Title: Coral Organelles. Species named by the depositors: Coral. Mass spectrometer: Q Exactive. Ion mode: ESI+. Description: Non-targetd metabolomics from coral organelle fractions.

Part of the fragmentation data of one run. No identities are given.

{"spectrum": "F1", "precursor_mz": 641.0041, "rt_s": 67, "mz": [356.074, 522.000, 537.996, 601.952, 602.013, 603.019, 622.027], "abundance": [8, 8, 10, 32, 100, 21, 8]}

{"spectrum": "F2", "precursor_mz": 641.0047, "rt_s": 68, "mz": [265.913, 333.942, 373.886, 455.969, 518.004, 537.949, 582.005, 601.931, 602.022, 603.031, 605.040], "abundance": [8, 10, 8, 7, 13, 14, 8, 9, 100, 18, 7]}

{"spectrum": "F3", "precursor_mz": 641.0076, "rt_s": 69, "mz": [292.156, 330.985, 352.031, 371.985, 413.965, 415.976, 518.001, 582.017, 602.025, 603.031, 617.967, 637.984], "abundance": [4, 4, 4, 6, 4, 4, 7, 5, 100, 9, 3, 9]}

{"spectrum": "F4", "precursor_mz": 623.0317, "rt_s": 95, "mz": [125.992, 269.936, 274.932, 287.946, 289.942, 290.928, 291.937, 311.948, 331.952, 333.948, 351.960, 352.946, 353.954, 373.964, 393.969, 395.966, 413.977, 415.971, 455.986, 457.983, 475.993, 477.990, 478.985, 540.005, 541.009, 558.015, 559.020, 623.032], "abundance": [4, 4, 3, 5, 7, 5, 4, 4, 12, 4, 7, 4, 5, 4, 23, 5, 15, 13, 22, 7, 23, 41, 5, 100, 14, 33, 5, 90]}

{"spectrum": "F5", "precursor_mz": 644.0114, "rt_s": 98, "mz": [138.982, 147.948, 204.992, 207.984, 213.915, 253.107, 309.961, 366.910, 378.856, 393.968, 394.959, 415.938, 450.817, 455.996, 477.990, 478.759, 540.006, 562.007, 582.005, 583.019, 601.948, 602.020, 603.014, 604.010, 637.980, 644.008], "abundance": [5, 6, 7, 6, 5, 6, 7, 5, 6, 14, 6, 5, 6, 5, 7, 5, 7, 18, 19, 10, 9, 100, 19, 6, 6, 54]}

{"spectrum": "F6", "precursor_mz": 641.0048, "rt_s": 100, "mz": [338.992, 455.920, 525.412, 540.000, 562.003, 582.020, 583.035, 602.023, 603.034, 641.012], "abundance": [8, 5, 5, 12, 9, 7, 5, 100, 13, 22]}

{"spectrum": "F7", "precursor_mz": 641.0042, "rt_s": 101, "mz": [332.972, 414.968, 517.992, 540.015, 541.013, 582.041, 601.911, 602.023, 603.024, 605.027, 630.963, 637.976, 641.004], "abundance": [5, 4, 6, 15, 4, 11, 5, 100, 20, 5, 6, 4, 24]}

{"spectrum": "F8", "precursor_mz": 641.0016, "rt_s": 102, "mz": [233.007, 387.096, 393.964, 496.032, 499.857, 508.414, 517.983, 536.764, 539.903, 540.009, 562.027, 582.025, 601.958, 602.030, 602.989, 603.028, 623.980], "abundance": [5, 5, 6, 5, 5, 5, 5, 5, 6, 9, 6, 16, 11, 100, 7, 21, 5]}

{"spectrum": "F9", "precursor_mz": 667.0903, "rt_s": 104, "mz": [243.943, 244.928, 313.029, 373.960, 393.987, 395.951, 429.111, 477.985, 519.984, 540.004, 602.018, 621.906, 622.026, 623.035], "abundance": [3, 2, 2, 2, 4, 3, 3, 4, 3, 11, 4, 3, 100, 21]}

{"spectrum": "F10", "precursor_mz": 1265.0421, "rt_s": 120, "mz": [169.987, 307.127, 628.705, 644.001, 645.025, 1019.487], "abundance": [7, 6, 5, 100, 30, 13]}

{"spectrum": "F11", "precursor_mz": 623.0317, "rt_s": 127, "mz": [125.992, 269.937, 287.946, 289.942, 290.928, 291.938, 292.925, 311.947, 331.953, 333.950, 351.960, 353.955, 373.964, 393.970, 395.966, 413.976, 415.971, 455.987, 457.984, 475.993, 477.989, 478.988, 540.006, 541.009, 558.016, 559.019, 623.033], "abundance": [5, 5, 4, 7, 5, 5, 3, 4, 13, 4, 10, 4, 5, 25, 4, 14, 14, 19, 7, 24, 38, 5, 100, 11, 30, 5, 88]}

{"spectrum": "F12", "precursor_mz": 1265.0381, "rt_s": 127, "mz": [322.172, 460.922, 519.523, 603.782, 643.944, 644.010, 645.013, 646.017, 1088.879], "abundance": [6, 5, 5, 5, 12, 100, 16, 5, 5]}

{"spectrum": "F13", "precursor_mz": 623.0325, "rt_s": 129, "mz": [269.936, 287.949, 289.943, 290.928, 291.941, 329.959, 331.951, 333.950, 351.959, 353.955, 373.965, 391.972, 393.969, 395.965, 413.975, 415.971, 455.986, 457.985, 475.993, 477.989, 478.987, 540.005, 541.010, 558.016, 559.022, 623.031], "abundance": [6, 5, 8, 4, 4, 4, 13, 4, 9, 5, 5, 4, 23, 6, 17, 16, 23, 7, 27, 43, 7, 100, 12, 37, 4, 99]}

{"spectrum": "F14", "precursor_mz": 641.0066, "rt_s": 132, "mz": [362.970, 400.812, 455.987, 477.992, 498.549, 538.010, 540.012, 582.015, 602.017, 603.025, 622.031, 622.137, 631.010, 637.973], "abundance": [6, 5, 5, 6, 6, 5, 8, 10, 100, 17, 5, 6, 5, 6]}

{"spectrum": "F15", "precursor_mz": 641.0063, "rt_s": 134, "mz": [120.976, 208.968, 245.918, 320.993, 334.063, 448.928, 455.984, 476.992, 477.987, 478.988, 518.004, 538.001, 540.018, 562.009, 582.015, 601.919, 602.019, 603.028, 637.962], "abundance": [5, 3, 5, 4, 4, 3, 7, 5, 6, 3, 5, 4, 5, 4, 9, 4, 100, 16, 5]}

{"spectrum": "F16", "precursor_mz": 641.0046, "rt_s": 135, "mz": [112.052, 269.938, 320.984, 326.037, 435.975, 518.018, 537.994, 540.002, 582.002, 583.006, 601.899, 601.959, 602.023, 602.102, 603.035, 620.213, 637.954, 641.005], "abundance": [4, 4, 4, 5, 5, 5, 5, 6, 6, 4, 4, 8, 100, 4, 34, 4, 5, 16]}

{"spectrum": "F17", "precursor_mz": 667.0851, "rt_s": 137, "mz": [203.023, 226.976, 333.935, 415.967, 436.882, 477.856, 477.918, 477.992, 489.011, 496.004, 537.139, 540.004, 541.011, 545.130, 582.029, 601.974, 621.958, 622.025, 623.036], "abundance": [4, 8, 5, 4, 4, 5, 4, 7, 4, 4, 4, 14, 4, 5, 4, 4, 5, 100, 23]}

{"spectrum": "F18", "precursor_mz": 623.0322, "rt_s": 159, "mz": [125.992, 269.937, 287.947, 289.941, 290.927, 291.938, 311.946, 329.958, 331.953, 333.949, 351.959, 352.947, 353.954, 373.964, 393.969, 395.966, 413.976, 415.972, 455.987, 457.983, 475.992, 477.989, 478.986, 540.006, 541.011, 558.017, 559.017, 623.032], "abundance": [4, 4, 4, 7, 5, 4, 4, 4, 13, 5, 10, 4, 5, 5, 20, 4, 16, 15, 20, 6, 24, 41, 5, 100, 11, 36, 4, 83]}

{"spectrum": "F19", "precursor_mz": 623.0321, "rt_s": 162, "mz": [125.993, 269.938, 274.930, 287.948, 289.942, 290.925, 291.938, 311.949, 329.956, 331.953, 333.949, 351.960, 353.955, 373.964, 393.970, 395.968, 413.976, 415.972, 455.987, 457.982, 475.993, 477.989, 478.987, 540.006, 541.009, 558.017, 559.022, 623.032], "abundance": [4, 4, 3, 4, 7, 4, 5, 4, 4, 15, 4, 10, 5, 4, 22, 5, 15, 15, 20, 7, 26, 39, 5, 100, 12, 36, 4, 87]}

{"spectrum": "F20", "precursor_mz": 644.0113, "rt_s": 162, "mz": [118.011, 183.965, 205.958, 218.075, 247.902, 269.999, 367.034, 371.966, 373.967, 393.965, 455.988, 485.013, 497.952, 498.007, 517.995, 519.995, 528.102, 538.025, 562.005, 579.529, 582.016, 602.026, 603.040, 615.968, 639.915, 639.968, 640.953, 644.020], "abundance": [8, 6, 6, 7, 5, 6, 6, 8, 7, 12, 9, 7, 6, 8, 6, 6, 5, 7, 7, 5, 18, 100, 11, 7, 5, 9, 6, 48]}

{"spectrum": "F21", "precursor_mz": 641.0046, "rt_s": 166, "mz": [202.962, 202.983, 206.979, 329.959, 393.971, 441.062, 455.991, 457.026, 491.293, 505.898, 508.165, 539.996, 552.974, 562.018, 582.017, 583.022, 601.904, 602.019, 603.033, 617.977, 620.972, 629.816, 639.160, 641.003], "abundance": [4, 3, 3, 4, 4, 3, 3, 4, 3, 4, 3, 12, 3, 6, 4, 6, 4, 100, 10, 3, 4, 3, 5, 6]}

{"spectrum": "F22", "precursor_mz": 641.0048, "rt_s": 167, "mz": [290.972, 293.136, 310.998, 341.205, 344.866, 455.980, 459.179, 468.943, 505.923, 507.722, 517.994, 540.008, 542.009, 582.016, 602.020, 603.025, 621.978, 633.513, 637.975, 641.002], "abundance": [4, 4, 5, 4, 5, 5, 4, 5, 5, 5, 4, 4, 4, 4, 100, 8, 4, 6, 5, 10]}

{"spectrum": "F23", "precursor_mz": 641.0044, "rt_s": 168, "mz": [189.087, 224.143, 244.125, 323.161, 336.993, 374.032, 411.994, 425.068, 455.989, 517.992, 540.018, 561.126, 581.978, 582.006, 602.018, 603.032, 604.045, 637.981, 641.011], "abundance": [5, 5, 5, 4, 4, 6, 5, 5, 7, 9, 14, 5, 5, 7, 100, 10, 7, 5, 9]}

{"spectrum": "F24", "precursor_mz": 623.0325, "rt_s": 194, "mz": [125.992, 269.938, 274.933, 287.945, 289.944, 291.938, 329.958, 331.953, 333.949, 351.960, 353.955, 373.963, 391.977, 393.970, 395.967, 411.982, 413.976, 415.973, 455.987, 457.984, 475.994, 477.989, 478.988, 540.007, 541.010, 558.017, 559.018, 623.032], "abundance": [4, 5, 4, 5, 7, 5, 4, 13, 5, 9, 5, 4, 4, 26, 5, 4, 17, 14, 21, 7, 24, 41, 4, 100, 13, 32, 5, 85]}

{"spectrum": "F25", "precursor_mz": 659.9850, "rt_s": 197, "mz": [112.072, 129.074, 134.998, 154.095, 156.095, 159.062, 249.159, 255.171, 267.123, 305.039, 305.211, 351.139, 362.148, 398.150, 423.133, 442.154, 450.405, 457.151, 502.844, 569.975, 601.127, 602.026, 624.198, 640.967, 657.257, 657.366, 658.300, 658.369], "abundance": [3, 4, 4, 4, 5, 4, 4, 4, 4, 3, 4, 4, 3, 4, 4, 5, 3, 4, 4, 5, 4, 23, 3, 4, 5, 100, 4, 53]}

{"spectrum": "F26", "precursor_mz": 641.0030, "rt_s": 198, "mz": [138.092, 156.105, 208.004, 217.141, 223.103, 274.082, 383.427, 398.025, 451.551, 466.847, 538.017, 540.002, 540.993, 542.004, 601.920, 602.022, 603.026, 619.943, 619.982, 622.008, 641.012], "abundance": [6, 5, 5, 6, 12, 6, 7, 7, 9, 7, 5, 6, 6, 6, 7, 100, 12, 8, 6, 8, 11]}

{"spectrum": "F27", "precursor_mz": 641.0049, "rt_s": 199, "mz": [128.067, 159.067, 168.000, 227.137, 281.180, 288.134, 310.031, 323.087, 369.111, 406.106, 421.008, 439.161, 464.536, 479.995, 517.994, 519.608, 540.020, 540.926, 582.017, 601.139, 601.744, 602.026, 603.934, 630.849, 641.006], "abundance": [6, 10, 5, 6, 4, 5, 5, 5, 5, 5, 4, 5, 4, 5, 7, 5, 5, 5, 14, 5, 5, 100, 6, 8, 17]}

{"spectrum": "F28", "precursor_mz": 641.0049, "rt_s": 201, "mz": [123.080, 184.111, 189.042, 221.138, 250.112, 267.944, 283.688, 309.173, 347.208, 353.147, 397.117, 428.057, 456.980, 462.537, 472.197, 513.184, 515.208, 525.284, 537.996, 540.008, 541.010, 566.353, 582.016, 601.961, 602.024, 602.299, 603.029, 641.011], "abundance": [6, 6, 8, 6, 7, 5, 9, 6, 6, 6, 13, 6, 10, 6, 8, 6, 6, 6, 7, 20, 10, 6, 10, 16, 100, 6, 21, 13]}

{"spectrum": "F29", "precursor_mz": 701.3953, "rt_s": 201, "mz": [112.073, 113.061, 167.117, 183.124, 195.110, 196.122, 271.039, 284.961, 315.028, 325.107, 341.088, 363.134, 374.174, 377.206, 378.873, 396.196, 415.108, 419.172, 437.108, 453.119, 471.102, 515.183, 543.158, 595.544, 602.036, 621.848, 644.012, 701.399], "abundance": [7, 6, 5, 5, 5, 4, 5, 5, 6, 4, 5, 5, 4, 5, 4, 5, 4, 5, 5, 4, 5, 5, 5, 5, 6, 5, 18, 100]}

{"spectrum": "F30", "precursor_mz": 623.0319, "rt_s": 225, "mz": [269.937, 287.948, 289.944, 290.927, 291.938, 311.945, 329.956, 331.954, 333.951, 351.960, 352.942, 353.956, 373.963, 393.970, 395.965, 411.981, 413.977, 415.973, 455.985, 457.983, 475.993, 477.988, 478.991, 540.006, 541.008, 558.016, 559.017, 623.031], "abundance": [5, 3, 6, 5, 4, 3, 4, 11, 4, 10, 4, 4, 4, 23, 4, 4, 13, 13, 19, 6, 22, 39, 4, 100, 13, 31, 4, 85]}

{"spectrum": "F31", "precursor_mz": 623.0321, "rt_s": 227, "mz": [269.936, 287.944, 289.942, 290.926, 329.957, 331.954, 333.949, 351.960, 353.956, 373.965, 393.970, 413.976, 415.970, 455.987, 457.983, 475.994, 477.989, 478.990, 540.005, 541.009, 558.016, 559.021, 623.032], "abundance": [4, 4, 8, 5, 4, 11, 4, 8, 4, 4, 22, 15, 14, 20, 7, 24, 40, 5, 100, 11, 33, 4, 91]}

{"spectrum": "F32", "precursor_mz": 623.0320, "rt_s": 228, "mz": [269.938, 287.946, 289.943, 290.929, 291.937, 309.950, 311.947, 331.952, 333.948, 351.961, 353.955, 373.964, 393.970, 395.965, 413.977, 415.972, 455.987, 457.984, 475.992, 477.990, 478.987, 540.006, 541.007, 558.016, 559.018, 623.031], "abundance": [4, 6, 7, 5, 4, 3, 4, 12, 3, 10, 5, 4, 24, 4, 15, 14, 23, 7, 25, 38, 6, 100, 13, 34, 5, 87]}

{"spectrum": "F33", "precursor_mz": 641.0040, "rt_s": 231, "mz": [127.076, 216.110, 285.149, 307.910, 331.852, 418.122, 452.960, 477.978, 484.123, 506.109, 513.120, 553.746, 581.994, 601.961, 602.025, 603.031, 641.006], "abundance": [6, 6, 5, 5, 5, 6, 5, 5, 6, 5, 5, 6, 8, 5, 100, 12, 10]}

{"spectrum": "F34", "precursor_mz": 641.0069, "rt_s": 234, "mz": [113.019, 125.994, 152.110, 178.105, 185.953, 201.102, 208.016, 243.940, 298.993, 303.144, 327.053, 341.144, 401.222, 403.232, 414.131, 454.053, 460.232, 464.891, 474.362, 518.011, 527.061, 540.007, 578.282, 582.009, 601.962, 602.021, 603.028, 622.014], "abundance": [6, 5, 5, 5, 5, 5, 5, 5, 7, 5, 5, 4, 6, 4, 5, 5, 5, 5, 4, 5, 5, 7, 5, 6, 12, 100, 7, 6]}

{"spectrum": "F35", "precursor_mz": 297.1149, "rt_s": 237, "mz": [108.992, 137.133, 156.972, 176.942, 181.053, 193.103, 197.089, 211.134, 213.118, 215.139, 239.155, 250.986, 253.056, 256.942, 270.096, 271.106, 282.990, 295.152, 297.112], "abundance": [6, 6, 6, 7, 9, 6, 6, 6, 6, 6, 6, 7, 9, 6, 12, 10, 7, 8, 100]}

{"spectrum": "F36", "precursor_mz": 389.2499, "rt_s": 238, "mz": [107.087, 124.012, 133.961, 170.081, 175.116, 183.102, 186.046, 188.051, 193.119, 201.132, 204.974, 208.119, 214.918, 242.132, 247.927, 251.110, 257.054, 263.103, 286.967, 291.097, 304.148, 310.876, 328.163, 331.134, 345.060, 360.041, 387.241, 389.251], "abundance": [4, 4, 3, 3, 3, 5, 4, 4, 3, 4, 7, 4, 4, 4, 4, 4, 4, 4, 4, 5, 7, 4, 4, 4, 4, 3, 5, 100]}

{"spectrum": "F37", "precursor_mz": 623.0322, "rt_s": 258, "mz": [269.936, 274.932, 287.947, 289.945, 290.926, 291.939, 329.960, 331.953, 333.950, 349.965, 351.959, 352.945, 353.955, 373.964, 393.970, 395.968, 413.976, 415.970, 455.987, 457.985, 475.993, 477.989, 478.987, 540.006, 541.009, 558.016, 559.021, 623.032], "abundance": [4, 4, 3, 6, 5, 4, 5, 14, 4, 3, 10, 4, 5, 5, 23, 6, 15, 14, 20, 7, 23, 39, 5, 100, 10, 33, 4, 84]}

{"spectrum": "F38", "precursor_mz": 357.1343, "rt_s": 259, "mz": [270.102, 271.104, 280.085, 281.094, 296.107, 297.113, 298.114, 299.120, 325.106, 326.121, 357.136], "abundance": [24, 5, 3, 5, 7, 100, 15, 4, 5, 1, 3]}

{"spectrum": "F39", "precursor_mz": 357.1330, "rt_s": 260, "mz": [105.031, 130.074, 132.069, 144.134, 155.070, 171.057, 197.016, 207.168, 212.100, 245.133, 270.104, 271.109, 275.154, 280.093, 281.089, 296.061, 296.107, 296.283, 297.020, 297.112, 298.116, 313.073, 317.217, 321.954, 325.100, 326.109], "abundance": [3, 4, 4, 3, 4, 3, 3, 3, 3, 3, 20, 4, 5, 4, 7, 3, 14, 3, 4, 100, 23, 3, 3, 3, 10, 3]}

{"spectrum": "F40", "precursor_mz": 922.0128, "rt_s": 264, "mz": [138.099, 140.902, 170.135, 266.933, 286.903, 302.016, 304.901, 342.195, 581.311, 622.049, 703.114, 753.947, 789.995, 793.245, 824.796, 880.936, 882.070, 911.518, 920.323, 922.014], "abundance": [2, 3, 2, 2, 2, 2, 2, 2, 2, 4, 2, 2, 2, 2, 2, 2, 2, 2, 3, 100]}

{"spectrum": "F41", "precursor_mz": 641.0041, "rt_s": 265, "mz": [97.026, 125.987, 195.068, 226.969, 250.139, 298.879, 327.172, 392.940, 393.970, 449.069, 517.992, 523.084, 540.015, 542.020, 582.007, 595.554, 601.928, 602.026, 603.028], "abundance": [10, 22, 11, 12, 13, 9, 12, 10, 11, 11, 11, 13, 12, 10, 13, 10, 12, 100, 31]}

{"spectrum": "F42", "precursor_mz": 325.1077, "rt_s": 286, "mz": [130.080, 133.068, 147.090, 153.047, 161.887, 167.020, 171.016, 180.080, 218.887, 237.093, 247.174, 255.084, 270.080, 270.107, 280.089, 281.094, 282.100, 283.109, 296.104, 297.066, 297.111, 298.120, 299.102, 307.055, 307.098, 308.097, 323.115, 325.109], "abundance": [2, 2, 2, 2, 2, 3, 2, 2, 2, 3, 2, 3, 3, 4, 8, 3, 3, 6, 4, 2, 24, 4, 2, 2, 11, 8, 2, 100]}

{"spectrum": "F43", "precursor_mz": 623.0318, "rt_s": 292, "mz": [204.973, 269.938, 287.948, 289.943, 290.928, 291.940, 311.947, 329.958, 331.953, 333.950, 351.961, 353.958, 373.966, 391.975, 393.971, 395.968, 413.978, 415.973, 455.988, 457.984, 475.993, 477.989, 478.987, 540.006, 541.009, 558.018, 623.033], "abundance": [3, 3, 4, 7, 4, 4, 4, 4, 12, 4, 8, 6, 4, 3, 24, 3, 14, 15, 21, 6, 24, 37, 6, 100, 11, 33, 95]}

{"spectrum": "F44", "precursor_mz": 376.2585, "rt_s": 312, "mz": [125.072, 126.052, 191.115, 208.143, 209.035, 209.082, 209.130, 210.110, 210.133, 218.124, 219.111, 260.152, 263.164, 271.117, 274.192, 275.146, 275.177, 276.183, 292.198, 293.188, 294.199, 302.185, 303.186, 313.089, 343.229, 358.226, 358.254, 376.257], "abundance": [2, 2, 2, 5, 2, 2, 36, 6, 3, 11, 7, 2, 2, 2, 7, 3, 13, 3, 42, 20, 4, 34, 13, 2, 2, 3, 8, 100]}

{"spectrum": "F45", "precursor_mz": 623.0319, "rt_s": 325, "mz": [125.992, 269.937, 274.933, 287.947, 289.942, 290.927, 291.939, 309.952, 331.953, 333.946, 351.959, 353.956, 373.965, 391.977, 393.971, 395.967, 411.983, 413.977, 415.975, 455.989, 457.987, 475.995, 477.991, 478.989, 540.007, 541.010, 558.019, 623.033], "abundance": [4, 4, 5, 4, 8, 7, 4, 4, 16, 5, 10, 5, 4, 4, 23, 5, 4, 16, 16, 22, 7, 27, 41, 5, 100, 13, 30, 86]}

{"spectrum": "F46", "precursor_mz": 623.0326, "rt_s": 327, "mz": [125.994, 269.935, 274.932, 287.947, 289.943, 290.927, 291.939, 329.957, 331.954, 333.951, 351.958, 353.954, 373.965, 391.974, 393.969, 395.968, 413.977, 415.972, 455.987, 457.982, 475.994, 477.988, 478.990, 540.007, 541.008, 558.017, 559.022, 623.033], "abundance": [5, 4, 4, 4, 7, 5, 4, 5, 14, 5, 9, 6, 5, 4, 23, 5, 18, 17, 23, 8, 26, 40, 5, 100, 12, 37, 5, 89]}

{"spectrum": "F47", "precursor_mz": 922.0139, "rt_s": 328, "mz": [159.079, 165.124, 172.008, 190.965, 266.173, 271.038, 311.126, 343.139, 455.138, 464.864, 487.144, 545.237, 581.394, 617.641, 622.046, 632.266, 659.333, 721.188, 789.983, 857.570, 922.010], "abundance": [3, 4, 3, 3, 3, 3, 5, 3, 3, 3, 3, 3, 3, 3, 3, 3, 3, 3, 4, 3, 100]}

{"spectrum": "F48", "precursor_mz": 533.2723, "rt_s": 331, "mz": [138.091, 148.087, 149.097, 152.080, 163.082, 173.082, 175.078, 187.139, 213.977, 226.120, 229.104, 249.181, 257.078, 258.146, 265.072, 276.231, 311.143, 345.118, 356.097, 386.028, 400.989, 432.246, 470.201, 533.270], "abundance": [4, 5, 5, 6, 4, 5, 6, 4, 6, 4, 5, 4, 5, 6, 4, 4, 7, 7, 6, 5, 5, 4, 5, 100]}

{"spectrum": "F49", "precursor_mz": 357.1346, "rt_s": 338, "mz": [157.041, 173.091, 270.094, 280.090, 281.091, 282.101, 283.108, 296.071, 296.104, 297.110, 298.117, 299.116, 300.114, 307.099, 308.077, 308.109, 324.102, 325.108, 326.110, 327.117, 357.130], "abundance": [2, 1, 2, 5, 3, 3, 2, 2, 4, 16, 6, 2, 1, 5, 2, 4, 2, 100, 21, 2, 8]}

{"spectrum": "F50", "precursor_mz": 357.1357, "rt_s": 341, "mz": [111.084, 118.085, 131.021, 176.992, 186.031, 193.102, 197.912, 199.056, 231.015, 270.942, 271.856, 275.052, 280.089, 282.099, 297.119, 298.105, 307.101, 308.067, 308.100, 309.035, 313.036, 325.108, 326.107, 335.175], "abundance": [6, 4, 5, 4, 4, 4, 4, 4, 4, 5, 4, 4, 5, 6, 10, 8, 11, 5, 5, 5, 4, 100, 10, 4]}

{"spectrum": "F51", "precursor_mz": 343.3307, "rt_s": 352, "mz": [135.074, 143.088, 165.044, 235.023, 255.228, 282.116, 282.277, 283.282, 284.293, 326.258, 326.302, 327.308], "abundance": [4, 3, 3, 3, 5, 3, 100, 20, 3, 4, 13, 3]}
